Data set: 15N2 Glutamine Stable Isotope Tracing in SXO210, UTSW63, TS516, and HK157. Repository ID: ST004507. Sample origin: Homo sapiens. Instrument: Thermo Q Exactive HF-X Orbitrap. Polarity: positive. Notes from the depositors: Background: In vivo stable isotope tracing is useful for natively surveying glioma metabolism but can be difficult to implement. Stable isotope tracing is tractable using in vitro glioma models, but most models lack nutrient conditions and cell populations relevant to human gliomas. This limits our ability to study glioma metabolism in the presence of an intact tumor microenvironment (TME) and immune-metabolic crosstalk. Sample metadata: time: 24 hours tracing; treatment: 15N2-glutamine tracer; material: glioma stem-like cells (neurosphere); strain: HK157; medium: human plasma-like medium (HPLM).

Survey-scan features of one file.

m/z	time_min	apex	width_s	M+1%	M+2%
164.008	8.64	2.5e6	9	1	-
185.990	8.64	9.9e5	9	-	-
201.964	8.64	8.1e5	11	-	-
179.982	8.64	5.1e5	8	-	-
106.086	8.70	2.5e6	5	-	-
399.144	8.72	4.0e6	16	11	3
250.093	8.72	6.2e5	14	11	-
203.052	8.74	2.7e6	6	4	-
88.076	8.74	7.0e5	43	-	-
250.051	8.76	2.7e6	17	4	4
317.056	8.80	7.6e6	9	5	1
234.077	8.80	1.3e6	15	5	-
339.037	8.80	8.3e5	9	9	-
122.081	8.82	1.0e7	17	-	-
198.037	8.82	5.1e6	5	4	-
214.011	8.82	1.6e6	7	6	4
235.993	8.82	4.3e5	6	-	-
132.077	8.84	1.1e6	5	-	-
88.076	8.84	8.8e5	15	4	-
220.019	8.84	5.3e5	7	6	-
176.055	8.84	4.0e5	8	-	-
263.124	8.85	1.0e7	7	6	1
106.086	8.85	7.6e6	8	2	-
88.022	8.85	1.7e6	5	2	4
261.030	8.87	4.6e6	10	5	4
245.056	8.87	3.5e6	10	5	3
216.014	8.87	1.3e6	8	-	-
249.999	8.87	1.0e6	8	-	-
212.043	8.89	3.0e7	7	2	-
223.075	8.89	2.0e7	9	4	2
106.086	8.89	7.7e6	13	2	-
88.022	8.89	2.2e6	6	2	3
132.077	8.89	1.8e6	5	4	-
234.025	8.89	1.4e6	8	-	-
134.027	8.89	8.2e5	9	-	-
114.066	8.89	8.0e5	7	-	-
423.078	8.89	5.4e5	6	-	-
445.060	8.89	4.1e5	7	-	-
212.095	8.91	6.6e6	12	4	3
184.073	8.91	2.2e6	3	-	-
112.050	8.91	7.3e5	13	-	-
293.097	8.91	4.0e5	10	9	-
253.970	8.91	4.0e5	9	-	-
315.080	8.93	7.6e6	12	7	1
89.071	8.93	1.6e6	5	3	-
331.053	8.93	5.4e5	10	12	10
171.149	8.93	4.4e5	26	-	-
324.058	8.93	4.2e5	9	10	-
355.011	8.95	1.2e6	9	9	43
204.086	8.97	5.5e5	10	-	-
89.071	9.01	1.8e6	11	-	-
350.015	9.03	2.1e6	9	6	-
371.997	9.05	4.7e5	9	8	-
98.984	9.15	2.6e6	5	-	-
291.129	9.17	5.5e5	7	9	-
298.992	9.19	5.9e5	8	5	7
171.149	9.19	4.3e5	13	-	-
122.081	9.20	7.8e6	11	-	-
315.080	9.20	4.6e6	7	6	1
98.984	9.20	3.2e6	7	-	-
283.019	9.20	3.1e6	8	4	-
305.000	9.20	1.2e6	8	5	-
320.974	9.20	9.4e5	9	7	6
261.037	9.20	5.1e5	7	5	-
278.063	9.20	4.2e5	8	5	-
147.076	9.22	7.9e5	6	-	-
130.050	9.22	7.1e5	6	3	-
132.077	9.22	4.9e5	5	-	-
83.060	9.26	1.0e6	14	-	-
118.086	9.36	2.0e6	8	-	-
89.071	9.40	1.9e6	13	-	-
231.063	9.42	3.0e6	13	5	-
269.018	9.42	7.4e5	19	-	-
253.044	9.44	4.3e5	14	8	-
122.081	9.54	7.8e6	5	-	-
315.079	9.58	7.6e5	8	7	-
89.071	9.60	1.7e6	9	-	-
405.009	9.60	1.4e6	9	9	2
83.060	9.60	8.8e5	9	-	-
118.086	9.69	2.1e6	5	-	-
171.149	9.69	4.6e5	22	-	-
89.071	9.75	1.8e6	6	-	-
88.076	9.75	5.2e5	15	-	-
90.091	9.75	4.4e5	25	-	-
75.055	9.77	7.0e5	36	-	-
89.071	9.81	1.7e6	6	-	-
122.081	9.89	9.0e6	26	-	-
89.071	9.89	1.9e6	5	3	-
315.079	9.93	2.7e6	5	7	2
104.071	9.95	6.0e5	119	-	-
118.086	9.97	2.7e6	42	-	-
613.158	9.97	1.2e6	11	17	6
508.003	9.99	8.9e6	13	9	2
212.095	9.99	4.5e6	15	4	3
315.080	9.99	3.8e6	6	5	1
529.972	9.99	1.7e6	12	18	11
529.984	9.99	1.4e6	13	9	3
545.958	9.99	5.2e5	13	11	8
551.953	9.99	4.5e5	13	22	14
551.966	9.99	4.5e5	13	11	-
122.081	10.01	8.1e6	8	-	-
308.090	10.01	6.6e5	13	-	-
83.060	10.05	9.3e5	29	-	-
122.081	10.09	8.3e6	18	-	-
89.071	10.09	2.0e6	20	-	-
171.149	10.12	4.5e5	26	-	-
128.953	10.18	7.4e5	15	-	-
104.070	10.18	5.6e5	158	-	-
144.927	10.20	9.3e5	21	-	-
75.055	10.22	6.1e5	35	-	-
160.901	10.24	4.2e5	25	-	-
88.076	10.30	4.8e5	8	-	-
171.149	10.30	4.7e5	22	-	-
83.060	10.32	7.7e5	32	-	-
349.061	10.36	4.1e5	8	11	-
122.081	10.40	9.2e6	9	-	-
327.080	10.40	6.5e6	7	6	1
343.054	10.40	6.1e6	6	7	4
305.098	10.40	2.6e6	9	8	-
148.060	10.40	1.3e6	8	3	-
84.044	10.40	5.1e5	8	-	-
315.080	10.44	6.9e6	9	6	-
130.050	10.44	5.0e5	10	-	-
331.053	10.44	4.0e5	9	-	-
293.098	10.46	1.6e7	6	6	1
263.087	10.46	1.5e6	6	10	-
308.090	10.46	7.0e5	9	8	5
160.060	10.46	6.3e5	6	-	-
118.086	10.48	2.6e6	10	-	-
142.938	10.48	1.3e6	8	-	-
158.912	10.48	7.8e5	8	-	-
278.861	10.48	6.0e5	7	-	-
262.887	10.48	4.8e5	6	-	-
180.894	10.50	6.4e5	9	-	-
164.920	10.50	5.3e5	11	-	-
88.076	10.51	5.5e5	22	-	-
89.071	10.59	1.9e6	5	-	-
144.927	10.63	9.7e5	134	-	-
186.034	10.71	5.8e5	43	-	-
160.901	10.73	4.3e5	28	-	-
122.081	10.75	8.4e6	16	-	-
89.071	10.75	2.1e6	8	-	-
83.060	10.75	8.2e5	11	-	-
131.118	10.77	4.9e6	12	-	-
128.953	10.77	7.8e5	19	-	-
186.034	10.83	6.3e5	8	-	-
114.091	10.85	1.9e6	13	-	-
484.975	10.85	1.2e6	12	9	3
171.149	10.85	4.5e5	19	-	-
122.081	10.89	8.4e6	11	-	-
131.118	10.89	5.7e6	14	4	-
118.086	10.89	2.7e6	25	-	-
122.081	10.93	6.9e6	5	-	-
89.071	11.04	2.2e6	18	-	-
89.071	11.10	2.0e6	4	-	-
122.081	11.14	8.0e6	13	-	-
89.071	11.18	2.0e6	6	-	-
171.149	11.38	4.7e5	23	-	-
128.953	11.43	8.3e5	119	-	-
88.076	11.47	4.5e5	5	-	-
160.901	11.47	4.2e5	42	-	-
171.149	11.57	4.5e5	16	-	-
118.086	11.63	2.5e6	11	-	-
133.097	11.63	4.4e5	5	-	-
122.081	11.71	8.3e6	32	-	-
89.071	11.71	2.1e6	16	-	-
132.077	11.79	2.2e6	6	-	-
147.076	11.79	4.5e5	6	-	-
122.081	11.81	7.5e6	13	-	-
133.097	11.82	3.3e6	18	-	-
116.071	11.82	3.2e6	7	3	-
89.071	11.96	2.1e6	6	-	-
171.149	11.96	4.4e5	41	-	-
122.081	11.98	7.6e6	8	-	-
132.076	11.98	4.7e5	5	-	-
116.071	12.10	9.9e5	12	-	-
89.071	12.14	2.3e6	20	-	-
118.086	12.16	2.7e6	13	-	-
132.077	12.18	4.2e5	7	-	-
83.060	12.23	5.4e5	6	-	-
83.060	12.33	6.4e5	14	-	-
132.076	12.33	4.6e5	8	-	-
118.086	12.35	2.7e6	18	-	-
122.081	12.55	1.0e7	18	-	-
89.071	12.76	2.4e6	18	-	-
130.086	12.80	1.7e6	6	-	-
322.077	12.82	3.2e6	10	10	1
344.058	12.82	3.1e6	9	8	2
89.071	12.82	2.2e6	3	-	-
360.032	12.82	1.2e6	8	10	6
250.050	12.82	6.2e5	46	-	-
122.081	12.84	9.4e6	9	-	-
83.060	12.84	6.7e5	120	-	-
366.040	12.84	5.3e5	10	10	-
147.113	12.88	5.9e6	8	3	-
130.086	12.90	2.4e6	13	3	1
84.081	12.90	1.6e6	16	4	-
122.081	12.92	8.4e6	6	-	-
104.070	12.96	6.0e5	105	-	-
89.071	13.03	2.3e6	9	-	-
